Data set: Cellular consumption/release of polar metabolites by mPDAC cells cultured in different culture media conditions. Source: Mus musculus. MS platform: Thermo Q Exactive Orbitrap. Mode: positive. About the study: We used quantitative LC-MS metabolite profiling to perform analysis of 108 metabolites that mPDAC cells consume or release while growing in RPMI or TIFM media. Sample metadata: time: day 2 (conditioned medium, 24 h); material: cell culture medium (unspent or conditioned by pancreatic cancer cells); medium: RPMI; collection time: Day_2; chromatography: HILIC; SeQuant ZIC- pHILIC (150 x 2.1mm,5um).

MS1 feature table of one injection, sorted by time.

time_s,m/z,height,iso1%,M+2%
421,198.124,6.1e4,-,-
421,131.082,4.7e4,-,-
422,207.105,1.3e5,-,-
422,189.149,6.5e4,-,-
422,192.160,6.3e4,-,-
422,160.076,5.8e4,-,-
422,186.169,5.5e4,-,-
422,138.039,5.2e4,-,-
423,118.123,3.8e5,-,-
423,638.153,1.1e5,-,-
423,142.123,8.6e4,-,-
423,482.406,8.1e4,-,-
423,214.181,5.8e4,-,-
423,171.942,5.3e4,-,-
423,469.815,4.7e4,-,-
424,138.055,1.3e5,-,-
424,138.049,1.1e5,-,-
424,212.112,7.7e4,-,-
424,468.390,6.0e4,-,-
424,668.172,5.4e4,-,-
425,155.155,2.1e5,-,-
425,113.108,1.6e5,-,-
425,226.181,1.5e5,-,-
425,170.129,9.6e4,-,-
425,134.064,8.2e4,-,-
425,275.104,8.0e4,-,-
425,212.170,6.7e4,-,-
425,173.093,6.3e4,-,-
425,186.161,6.1e4,-,-
425,526.433,6.0e4,-,-
425,209.154,5.4e4,-,-
425,294.447,5.3e4,-,-
425,111.737,5.2e4,-,-
427,161.066,1.6e5,-,-
427,195.996,1.0e5,-,-
427,214.007,8.3e4,-,-
427,180.102,7.6e4,-,-
427,152.094,7.0e4,-,-
427,141.066,6.0e4,-,-
427,192.139,5.1e4,-,-
